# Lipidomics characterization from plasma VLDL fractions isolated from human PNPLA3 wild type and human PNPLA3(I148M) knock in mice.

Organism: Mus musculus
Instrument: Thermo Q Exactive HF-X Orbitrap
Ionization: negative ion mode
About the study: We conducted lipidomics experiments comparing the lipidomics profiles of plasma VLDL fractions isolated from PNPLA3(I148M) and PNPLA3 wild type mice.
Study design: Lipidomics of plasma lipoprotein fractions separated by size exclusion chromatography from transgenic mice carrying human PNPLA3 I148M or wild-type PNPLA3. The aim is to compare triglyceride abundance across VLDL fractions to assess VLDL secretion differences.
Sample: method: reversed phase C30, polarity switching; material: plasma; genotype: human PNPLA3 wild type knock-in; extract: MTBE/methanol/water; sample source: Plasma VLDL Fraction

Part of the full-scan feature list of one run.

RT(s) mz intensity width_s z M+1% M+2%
1024 642.8072 8.5e4 19 - - -
1024 249.1201 8.2e4 5 - - -
1024 458.8946 6.7e4 10 - - -
1024 248.9370 1.5e5 14 - - -
1024 814.6018 1.3e5 50 - - -
1024 860.6408 1.3e5 19 - - -
1024 861.6435 1.1e5 6 - - -
1024 218.0780 1.1e5 34 - - -
1024 278.1109 9.2e4 80 - - -
1025 244.1064 7.3e4 8 - - -
1027 224.9129 1.4e5 12 - - -
1027 690.6057 1.1e5 5 - - -
1027 372.1269 7.7e4 26 - - -
1028 693.6532 1.1e5 4 1 54 -
1028 754.5771 1.0e5 5 - - -
1028 719.5876 6.9e4 7 - - -
1029 703.5927 7.0e4 5 - - -
1030 301.1151 9.0e4 114 - - -
1030 761.6398 8.0e4 6 - - -
1030 610.8429 7.4e4 43 - - -
1031 248.9322 8.5e4 6 - - -
1031 457.1669 8.2e4 35 - - -
1031 425.4004 7.2e4 12 - - -
1031 411.3851 6.7e4 7 - - -
1032 834.6251 1.5e5 12 1 58 -
1032 484.9549 9.8e4 46 - - -
1032 344.0909 9.0e4 18 - - -
1032 652.8289 1.0e5 37 - - -
1032 806.6078 9.7e4 5 - - -
1032 314.1090 8.5e4 18 - - -
1032 358.0862 8.3e4 23 - - -
1032 602.8543 8.1e4 6 - - -
1032 399.9599 7.9e4 7 - - -
1033 248.9494 2.2e5 19 - - -
1033 467.4474 1.9e5 131 - - -
1033 249.1172 9.7e4 74 - - -
1033 244.1066 7.2e4 38 - - -
1034 212.9106 3.0e5 6 - - -
1034 228.9052 1.5e5 4 - - -
1034 967.6363 1.5e5 8 1 44 -
1034 225.8970 1.1e5 9 - - -
1034 590.8981 6.8e4 23 - - -
1035 771.6384 1.3e5 9 - - -
1036 427.9716 8.9e4 9 - - -
1036 231.0484 7.8e4 36 - - -
1036 528.4697 7.3e4 8 - - -
1036 247.9835 7.0e4 11 - - -
1037 352.8541 2.8e5 4 - - -
1037 356.9011 1.6e5 21 - - -
1037 560.8764 1.6e5 8 - - -
1037 362.8761 1.1e5 70 - - -
1037 250.1600 8.2e4 29 - - -
1037 239.9028 8.0e4 16 - - -
1039 304.9144 1.0e5 23 - - -
1039 219.0983 7.8e4 11 - - -
1039 273.1204 7.5e4 19 - - -
1039 306.9193 7.2e4 11 - - -
1040 300.0816 8.9e4 68 - - -
1040 248.8264 8.3e4 13 - - -
1041 311.1690 9.8e4 12 - - -
1041 375.1642 7.2e4 8 - - -
1043 896.6459 1.2e5 4 - - -
1044 236.9295 1.4e5 7 - - -
1044 500.9064 9.0e4 29 - - -
1044 658.8203 8.0e4 6 - - -
1044 259.9359 7.5e4 22 - - -
1044 317.9654 6.7e4 9 - - -
1045 348.8698 3.0e5 4 - - -
1045 860.6878 8.9e4 11 - - -
1045 238.0076 7.2e4 11 - - -
1045 583.5304 6.6e4 11 - - -
1049 552.9426 1.2e5 76 - - -
1049 228.9053 7.9e4 14 - - -
1049 301.5251 7.3e4 16 - - -
1050 285.9092 1.1e5 64 - - -
1050 235.9192 8.0e4 37 - - -
1050 273.1205 7.0e4 11 - - -
1051 482.4664 1.0e5 38 - - -
1051 249.2143 8.8e4 21 - - -
1051 313.0467 7.6e4 41 - - -
1051 400.1089 7.1e4 26 - - -
1052 306.9194 9.8e4 5 - - -
1052 637.5897 9.2e4 6 - - -
1052 925.6632 9.1e4 11 - - -
1053 511.4737 1.5e5 88 - - -
1053 219.0984 8.3e4 5 - - -
1054 329.1583 1.0e5 40 - - -
1054 218.0780 8.6e4 20 - - -
1054 743.5949 7.4e4 5 - - -
1054 393.9435 7.3e4 8 - - -
1055 782.6089 8.7e4 11 - - -
1056 248.9446 2.8e5 39 - - -
1056 455.4112 6.9e4 4 - - -
1057 481.4633 2.3e5 112 - - -
1057 346.9975 9.1e4 15 - - -
1057 640.8100 6.8e4 14 - - -
1058 684.6155 7.8e4 4 - - -
1058 758.9432 6.7e4 16 - - -
1059 583.5302 7.2e4 13 - - -
1059 358.0867 7.1e4 18 - - -
1061 248.9370 1.2e5 10 - - -
1061 239.9028 8.4e4 29 - - -
1061 983.8399 1.3e5 5 1 76 -
1061 317.9655 9.5e4 32 - - -
1061 208.0725 8.4e4 16 - - -
1061 241.0949 8.2e4 13 - - -
1061 467.9481 6.7e4 6 - - -
1062 306.9193 8.1e4 12 - - -
1062 525.4903 7.3e4 11 - - -
1062 250.9643 7.0e4 7 - - -
1063 344.0907 8.1e4 6 - - -
1063 393.9436 6.6e4 7 - - -
1064 248.9494 2.5e5 29 - - -
1064 362.9415 1.1e5 48 - - -
1066 756.9454 1.1e5 88 - - -
1066 315.0821 8.8e4 66 - - -
1067 294.1793 8.1e4 10 - - -
1067 304.9144 8.1e4 12 - - -
1069 735.5823 1.1e5 24 - - -
1069 357.1167 8.3e4 17 - - -
1069 229.1084 6.6e4 7 - - -
1070 514.8937 9.5e4 49 - - -
1070 482.9575 8.4e4 25 - - -
1070 457.1668 7.5e4 13 - - -
1070 292.0906 7.3e4 14 - - -
1070 225.8968 7.2e4 7 - - -
1071 249.2143 1.1e5 63 - - -
1071 565.5573 7.0e4 20 - - -
1071 241.0949 6.6e4 10 - - -
1072 238.0078 8.4e4 71 - - -
1072 232.9318 8.2e4 34 - - -
1073 356.9011 1.6e5 6 - - -
1073 913.6645 1.1e5 11 - - -
1073 352.8541 1.0e5 6 - - -
1073 209.1542 1.0e5 61 - - -
1073 372.1269 8.5e4 33 - - -
1073 808.6235 8.3e4 7 - - -
1073 758.9431 7.5e4 7 - - -
1075 842.6738 2.2e5 5 - - -
1075 362.9414 9.3e4 37 - - -
1075 736.5857 7.3e4 11 - - -
1076 218.0780 8.9e4 11 - - -
1076 231.0484 7.5e4 26 - - -
1076 399.9603 7.3e4 26 - - -
1076 212.9106 1.9e5 7 - - -
1076 455.4119 8.1e4 5 - - -
1077 1079.8569 1.0e5 4 - - -
1077 610.8428 9.9e4 6 - - -
1078 226.9656 2.8e5 283 - - -
1078 709.6470 9.7e4 42 - - -
1078 250.1598 8.3e4 19 - - -
1078 496.4825 8.0e4 42 - - -
1078 247.7951 7.0e4 10 - - -
1079 266.9105 7.8e4 8 - - -
1080 793.6300 8.3e4 13 - - -
1081 224.9109 1.6e5 45 - - -
1082 840.9459 1.1e5 43 - - -
1082 510.4979 8.9e4 8 - - -
1082 264.9345 8.5e4 18 - - -
1083 301.1153 1.1e5 53 - - -
1083 248.8296 1.0e5 110 - - -
1083 556.5014 7.4e4 9 - - -
1083 243.0603 1.2e5 72 - - -
1085 758.6082 1.9e5 6 1 47 -
1085 427.1562 6.9e4 5 - - -
1086 602.8542 8.2e4 8 - - -
1086 262.1236 6.9e4 14 - - -
1087 203.0205 9.4e4 94 - - -
1087 262.9897 7.6e4 35 - - -
1088 248.9494 2.7e5 23 - - -
1089 698.6299 9.6e4 5 - - -
1089 582.9090 8.0e4 23 - - -
1089 225.8970 7.7e4 17 - - -
1089 411.3852 7.0e4 11 - - -
1090 231.0484 9.0e4 13 - - -
1090 536.8640 7.2e4 8 - - -
1090 239.9028 6.8e4 19 - - -
1091 731.6226 9.1e4 84 - - -
1091 483.4426 8.5e4 62 - - -
1091 238.9318 8.5e4 24 - - -
1091 611.5609 8.2e4 9 - - -
1091 656.5755 8.1e4 5 - - -
1091 250.1600 7.7e4 20 - - -
1091 266.9102 7.7e4 8 - - -
1092 224.9132 1.4e5 8 - - -
1093 510.4975 7.9e4 5 - - -
1094 218.0780 1.0e5 53 - - -
1094 467.9481 8.5e4 9 - - -
1094 248.9325 7.5e4 17 - - -
1094 534.9318 6.9e4 24 - - -
1095 719.5864 8.5e4 9 - - -
1095 288.9362 8.1e4 17 - - -
1095 301.5266 7.4e4 13 - - -
1096 290.1194 1.2e5 150 - - -
1096 292.0903 9.6e4 27 - - -
1096 743.5965 7.6e4 7 - - -
1097 285.9091 9.3e4 19 - - -
1097 610.8432 7.5e4 14 - - -
1098 235.9192 8.0e4 16 - - -
1098 652.8290 7.7e4 11 - - -
1099 550.9451 7.6e4 38 - - -
1099 374.9073 7.5e4 14 - - -
1099 228.9637 6.7e4 5 - - -
1100 342.0533 8.7e4 9 - - -
1100 552.9424 7.7e4 10 - - -
1100 425.4007 7.0e4 16 - - -
1101 927.6802 2.5e5 12 1 54 -
1101 995.6677 1.0e5 8 - - -
1101 372.1268 8.3e4 8 - - -
1101 525.4902 8.2e4 7 - - -
1103 249.1161 8.5e4 5 - - -
1103 482.9574 7.2e4 16 - - -
1103 920.9532 6.8e4 9 - - -
1103 485.1614 6.7e4 8 - - -
1104 565.5569 8.3e4 19 - - -
1104 262.9894 7.7e4 4 - - -
1105 329.1583 9.5e4 40 - - -
1105 245.9889 6.9e4 10 - - -
1106 313.0467 1.1e5 16 - - -
1107 247.9835 7.8e4 11 - - -
1107 457.1670 6.7e4 5 - - -
1107 495.4788 2.0e5 87 - - -
1107 232.9318 1.2e5 42 - - -
1108 772.9580 8.3e4 24 - - -
1109 1079.8588 1.7e5 7 1 93 -
1109 770.9610 1.1e5 23 - - -
1109 756.9459 9.8e4 11 - - -
1109 396.8914 9.7e4 18 - - -
1109 231.0483 9.0e4 14 - - -
1109 342.0535 7.0e4 5 - - -
1110 300.0815 1.1e5 108 - - -
1110 1029.8707 8.6e4 13 - - -
1110 400.1085 6.7e4 8 - - -
1111 840.9452 1.2e5 8 - - -
1111 236.1055 8.0e4 15 - - -
1111 428.1016 8.0e4 18 - - -
1112 991.9026 9.7e4 6 - - -
1112 264.9343 8.6e4 25 - - -
1112 719.5862 6.8e4 6 - - -
1112 743.5963 6.7e4 15 - - -
1113 538.9265 1.0e5 95 - - -
1113 358.0864 8.8e4 85 - - -
1113 219.0983 7.4e4 12 - - -
1114 582.9090 8.9e4 16 - - -
1114 484.9550 8.3e4 19 - - -
1114 250.9643 8.2e4 17 - - -
1114 543.0276 6.6e4 6 - - -
1115 247.7950 9.8e4 15 - - -
1115 556.5011 9.7e4 37 - - -
1116 258.9161 1.5e5 4 - - -
1116 560.8756 1.4e5 4 - - -
1116 356.9010 1.2e5 6 - - -
1116 235.9192 8.5e4 20 - - -
1116 262.9895 8.4e4 8 - - -
1116 731.6223 7.7e4 29 - - -
1117 352.8541 1.3e5 6 - - -
1117 225.8970 9.1e4 14 - - -
1117 762.6019 8.9e4 29 - - -
1117 317.9655 8.7e4 40 - - -
1117 259.9357 7.4e4 11 - - -
1118 455.4111 7.9e4 11 - - -
1119 680.6211 2.8e5 7 - - -
1119 248.9368 1.5e5 29 - - -
1119 224.9121 1.5e5 35 - - -
1119 367.9068 8.8e4 10 - - -
1119 314.1093 7.0e4 4 - - -
1119 582.8810 6.8e4 17 - - -
1120 748.6092 1.2e5 7 - - -
1120 709.6471 9.7e4 40 - - -
1120 266.9102 9.5e4 23 - - -
1120 372.1269 7.7e4 30 - - -
1120 920.9508 7.3e4 9 - - -
1120 793.6296 6.7e4 5 - - -
1121 207.9309 7.9e4 39 - - -
1121 595.5676 7.0e4 6 - - -
1121 681.6239 1.3e5 6 - - -
1121 840.9458 8.6e4 13 - - -
1122 362.9413 7.8e4 12 - - -
1123 514.8936 1.2e5 43 - - -
1123 399.9602 9.5e4 10 - - -
1123 510.4973 8.7e4 46 - - -
1123 304.9143 8.4e4 11 - - -
1123 208.0725 7.6e4 38 - - -
1123 244.1066 7.0e4 30 - - -
1125 224.9155 1.2e5 6 - - -
1125 248.8261 8.1e4 6 - - -
1127 346.8720 2.9e5 4 - - -
1127 348.8697 2.6e5 4 - - -
1127 539.5050 1.4e5 92 - - -
1127 250.1600 9.9e4 47 - - -
1127 500.4390 9.1e4 36 - - -
1127 225.8970 7.8e4 15 - - -
1128 378.9186 2.2e5 123 - - -
1128 278.1109 1.1e5 104 - - -
1130 346.9974 7.7e4 8 - - -
1130 253.0891 7.5e4 13 - - -
1130 719.5872 7.2e4 20 - - -
1131 385.9391 1.1e5 12 - - -
1131 414.1247 1.1e5 18 - - -
1131 579.5729 8.7e4 5 - - -
1131 421.9423 8.2e4 6 - - -
1131 428.1014 7.8e4 11 - - -
1131 565.5572 7.6e4 11 - - -
1131 595.5677 7.2e4 9 - - -
1132 353.9547 1.4e5 82 - - -
1132 535.9355 8.5e4 9 - - -
1132 873.7076 7.9e4 7 - - -
1132 525.4897 7.5e4 6 - - -
1133 248.7293 1.4e5 41 - - -
1133 249.2140 1.1e5 39 - - -
1133 245.9890 9.4e4 10 - - -
1133 266.9102 7.3e4 8 - - -
1134 694.6366 9.3e4 5 - - -
1134 292.0903 7.6e4 20 - - -
1135 248.9407 3.0e5 28 - - -
1136 264.9344 7.6e4 5 - - -
1136 236.1055 7.1e4 10 - - -
1137 230.0413 9.4e4 97 - - -
1137 467.9479 7.8e4 21 - - -
1139 840.9463 9.7e4 41 - - -
1139 249.1200 8.4e4 8 - - -
1139 238.0077 6.7e4 9 - - -
1139 285.9092 7.8e4 6 - - -
1139 386.1298 7.4e4 19 - - -
1139 249.2202 6.6e4 16 - - -
1140 472.9360 7.4e4 17 - - -
1140 565.5569 6.6e4 5 - - -
1141 219.0983 9.5e4 55 - - -
1142 719.5862 6.7e4 5 - - -
1143 331.1125 6.6e4 5 - - -
1145 536.8640 1.0e5 21 - - -
1145 317.9656 9.7e4 10 - - -
1145 427.1564 7.8e4 25 - - -
1146 756.9452 1.0e5 39 - - -
1146 484.9549 8.9e4 41 - - -
1146 273.1204 8.1e4 9 - - -
1146 457.1670 7.4e4 9 - - -
1147 264.9344 9.5e4 13 - - -
1147 247.7950 8.3e4 23 - - -
1147 238.9318 8.8e4 18 - - -
1147 344.0910 6.9e4 8 - - -
1147 500.9066 6.8e4 5 - - -
1148 224.9156 1.6e5 12 - - -
1148 346.9975 8.7e4 12 - - -
1148 1011.8719 7.8e4 20 - - -
1148 684.6068 7.6e4 6 - - -
1148 341.1581 7.4e4 4 - - -
1149 920.9511 8.0e4 12 - - -
1149 524.5131 7.9e4 18 - - -
1150 285.9091 8.0e4 15 - - -
1150 482.9576 7.5e4 31 - - -
1151 656.8857 8.6e4 25 - - -
1151 248.8269 8.2e4 10 - - -
1152 772.9580 9.6e4 11 - - -
1152 510.4976 9.6e4 33 - - -
1153 612.5628 7.4e4 5 - - -
1155 375.1640 1.0e5 5 - - -
1155 266.9103 9.3e4 75 - - -
1155 411.3847 7.8e4 21 - - -
1156 247.9829 7.3e4 23 - - -
1156 743.5949 6.7e4 17 - - -
1157 498.7847 1.4e5 9 - - -
1157 567.5364 1.4e5 67 - - -
1157 292.0903 1.0e5 36 - - -
1157 560.8757 8.0e4 7 - - -
1158 224.9114 1.3e5 20 - - -
1158 212.9878 8.2e4 19 - - -
1159 793.6303 1.0e5 13 - - -
1159 301.5252 6.6e4 11 - - -
1160 250.9643 8.4e4 33 - - -
1160 656.8229 8.1e4 21 - - -
1160 257.1255 7.3e4 12 - - -
1161 212.9105 2.2e5 5 - - -
1161 232.9318 1.2e5 40 - - -
1161 362.8759 9.7e4 69 - - -
1161 207.9309 8.4e4 18 - - -
1161 458.8947 8.2e4 13 - - -
1162 428.9640 9.4e4 5 - - -
1162 624.8596 7.2e4 32 - - -
1162 579.5726 7.2e4 10 - - -
1162 523.5099 2.0e5 69 - - -
1162 248.9322 9.1e4 5 - - -
1162 798.6068 9.0e4 25 - - -
1162 314.1087 8.3e4 20 - - -
1162 467.9484 8.0e4 11 2 66 -
1162 236.1057 6.9e4 14 - - -
1163 543.0273 1.0e5 18 - - -
1163 500.4394 8.2e4 23 - - -
1163 639.5927 7.7e4 25 - - -
1163 455.4115 7.2e4 10 - - -
1163 262.9894 7.0e4 14 - - -
1163 593.5885 6.8e4 12 - - -
1164 472.9358 8.2e4 14 - - -
1165 224.9155 1.6e5 25 - - -
1165 313.0465 9.4e4 30 - - -
1165 656.8860 8.7e4 9 - - -
1165 344.0907 8.4e4 4 - - -
1165 852.9646 6.9e4 10 - - -
1166 248.9447 2.5e5 23 - - -
1167 247.0941 7.1e4 6 - - -
